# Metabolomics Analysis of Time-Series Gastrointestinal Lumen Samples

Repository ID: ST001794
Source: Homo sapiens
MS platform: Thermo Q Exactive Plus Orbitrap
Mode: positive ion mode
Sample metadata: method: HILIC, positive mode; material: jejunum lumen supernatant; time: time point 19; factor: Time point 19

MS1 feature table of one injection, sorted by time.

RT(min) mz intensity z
6.60 118.0865 1.9e6 -
6.60 102.1280 1.1e6 -
6.60 214.0355 4.2e5 -
6.60 92.0371 2.1e5 -
6.60 142.9967 1.4e5 -
6.60 139.1234 1.2e6 1
6.61 214.1506 3.8e5 -
6.61 196.1601 1.6e5 -
6.61 60.0447 6.6e5 -
6.62 77.0387 1.8e6 -
6.62 214.0325 6.6e5 1
6.62 214.1443 3.8e5 -
6.62 103.9558 1.6e5 -
6.62 214.0711 3.0e5 -
6.62 142.0041 1.8e5 -
6.63 78.0421 1.3e5 -
6.64 83.0606 1.3e6 -
6.64 214.0358 4.8e5 -
6.64 102.1280 1.0e6 -
6.64 88.1123 6.3e5 -
6.64 167.0741 2.9e5 -
6.65 113.1076 1.3e6 -
6.65 145.1340 6.0e5 1
6.65 274.0166 5.9e5 -
6.65 95.0494 4.9e5 1
6.66 252.0347 7.9e5 1
6.66 132.1023 2.7e5 -
6.67 214.1504 3.8e5 -
6.67 77.0387 1.9e6 1
6.67 231.1115 1.6e5 -
6.68 214.1021 9.2e5 -
6.68 214.0304 5.0e5 -
6.68 464.1925 2.1e5 1
6.69 139.1234 1.3e6 -
6.69 88.1123 6.5e5 1
6.69 76.0759 2.6e5 -
6.69 196.1659 2.4e5 -
6.69 198.1816 1.4e5 -
6.69 138.0917 1.3e5 -
6.70 150.1129 6.4e5 -
6.70 92.0371 1.6e5 -
6.70 214.0326 6.0e5 -
6.71 113.1076 1.6e6 -
6.71 101.0793 4.6e5 -
6.71 350.2087 1.6e5 -
6.71 146.1180 3.7e5 -
6.71 95.0494 3.6e5 1
6.72 102.1280 1.2e6 -
6.72 60.0447 5.4e5 -
6.73 214.1507 4.3e5 -
6.74 230.1870 3.6e5 -
6.74 380.2189 2.4e5 -
6.74 77.0386 1.5e6 -
6.75 162.9074 1.6e5 -
6.76 214.1441 3.0e5 -
6.76 198.1816 1.6e5 -
6.76 496.3279 1.3e5 -
6.77 88.1123 6.3e5 -
6.77 72.0810 4.3e5 -
6.78 265.1554 4.0e5 -
6.78 146.1655 1.6e5 -
6.78 214.0675 1.6e5 -
6.78 102.1280 1.4e6 -
6.78 160.1813 2.3e5 -
6.79 253.1530 4.5e5 -
6.79 275.1351 1.6e5 -
6.79 145.1704 1.5e5 -
6.80 214.1023 8.7e5 -
6.80 160.1337 2.5e5 -
6.80 117.1389 2.2e5 -
6.82 88.1123 6.5e5 -
6.82 259.1483 7.7e5 1
6.83 77.0387 1.5e6 -
6.83 511.3757 2.5e5 -
6.83 382.2016 1.6e5 -
6.83 383.4007 1.3e5 -
6.83 82.9451 1.3e5 -
6.83 83.0605 8.2e5 -
6.83 80.9481 4.9e5 -
6.84 122.0814 1.4e5 -
6.84 113.1076 1.9e6 -
6.85 88.1123 6.4e5 -
6.85 142.0042 1.8e5 -
6.85 102.1280 1.4e6 -
6.87 295.1662 4.4e5 1
6.88 122.0967 5.7e5 -
6.88 88.1123 4.4e5 -
6.88 196.1602 1.4e5 -
6.89 83.0606 7.8e5 -
6.89 713.0685 4.2e5 1
6.89 711.0716 3.6e5 -
6.89 340.0484 1.4e5 -
6.89 338.0512 1.4e5 -
6.89 88.0760 2.0e6 -
6.89 717.0628 2.1e5 -
6.89 709.0749 1.7e5 -
6.90 77.0387 1.5e6 -
6.90 113.1078 1.1e6 -
6.90 83.0606 7.5e5 -
6.90 214.1445 4.3e5 -
6.91 214.0305 4.0e5 -
6.92 214.0339 6.1e5 -
6.92 100.1123 4.5e5 -
6.92 115.1233 7.7e5 -
6.92 84.9114 6.4e5 -
6.93 158.1180 1.8e6 1
6.93 86.9089 2.4e5 -
6.93 72.0810 5.5e5 -
6.94 163.1333 9.0e5 -
6.94 80.9481 3.1e5 -
6.94 122.0815 2.2e5 -
6.94 289.9394 1.9e5 -
6.94 78.0421 1.3e5 -
6.95 359.2299 6.3e5 1
6.95 381.2118 2.3e5 -
6.95 511.3753 2.0e5 -
6.95 383.4006 1.5e5 -
6.95 127.1000 1.4e5 -
6.96 228.1968 2.0e5 -
6.97 249.0619 2.6e5 -
6.97 120.0807 2.2e5 -
6.97 102.1280 1.5e6 -
6.97 194.1089 9.2e5 -
6.97 257.1120 5.2e5 -
6.97 227.0798 4.0e5 -
6.97 211.1355 3.2e5 -
6.97 243.0536 1.6e5 -
6.97 417.2385 1.5e5 -
6.98 77.0388 1.5e6 1
6.98 196.1215 9.4e5 1
6.98 88.1123 6.3e5 -
6.98 72.0810 5.9e5 -
6.98 234.1236 3.0e5 -
6.98 425.2895 2.8e5 -
6.98 250.0981 1.4e5 -
6.98 424.2821 1.3e5 -
6.99 128.1311 1.5e6 -
6.99 235.1300 1.3e6 1
6.99 251.1042 6.0e5 -
6.99 214.1126 1.6e5 -
7.00 131.1183 7.5e5 -
7.00 103.0545 3.7e5 -
7.00 105.0450 1.9e5 -
7.00 210.0510 1.8e5 -
7.00 402.2011 1.6e6 1
7.00 438.2722 7.5e5 1
7.00 424.2566 6.4e5 -
7.00 425.2769 5.0e5 1
7.00 418.1750 4.4e5 -
7.00 109.0922 2.6e5 -
7.00 263.1397 1.9e5 -
7.01 431.3855 3.8e5 -
7.01 218.1011 3.2e5 -
7.01 257.0753 2.2e5 -
7.01 74.1089 1.9e5 -
7.01 382.2016 1.8e5 1
7.01 212.0930 1.5e5 -
7.01 110.0985 1.3e5 -
7.01 332.2187 1.3e5 -
7.02 115.1233 1.1e6 -
7.02 74.0941 2.2e5 -
7.02 214.0374 1.4e5 -
7.02 89.1075 1.3e5 -
7.02 142.9968 1.3e5 -
7.02 112.0509 1.3e5 -
7.03 273.0493 2.3e5 -
7.04 100.1123 5.5e5 -
7.04 74.0981 4.1e5 -
7.04 114.8930 3.7e5 -
7.04 117.1389 3.4e5 -
7.04 74.0995 2.9e5 -
7.05 280.8193 4.9e5 -
7.05 282.8167 2.2e5 -
7.05 424.2835 1.8e5 -
7.05 92.0371 1.7e5 -
7.06 115.1233 1.1e6 -
7.08 458.7713 7.9e5 -
7.08 542.7328 7.8e5 1
7.08 374.8096 6.2e5 -
7.08 156.0426 5.5e5 -
7.08 710.6561 2.6e5 -
7.08 712.6543 1.9e5 -
7.08 794.6174 1.8e5 -
7.08 796.6160 1.6e5 -
7.08 252.0463 2.1e6 1
7.08 206.8866 1.2e6 -
7.08 124.9230 5.8e5 -
7.08 626.6950 3.5e5 -
7.08 460.7693 3.2e5 -
7.08 74.0848 2.6e5 -
7.08 234.1260 2.3e5 -
7.09 132.1022 3.1e5 -
7.09 189.0529 2.4e5 -
7.09 628.6928 2.0e5 -
7.10 214.1461 5.3e5 1
7.10 74.1080 2.6e5 -
7.10 376.8076 1.9e5 -
7.11 208.8850 2.6e5 -
7.11 74.0856 1.8e5 -
7.12 208.0143 7.3e5 -
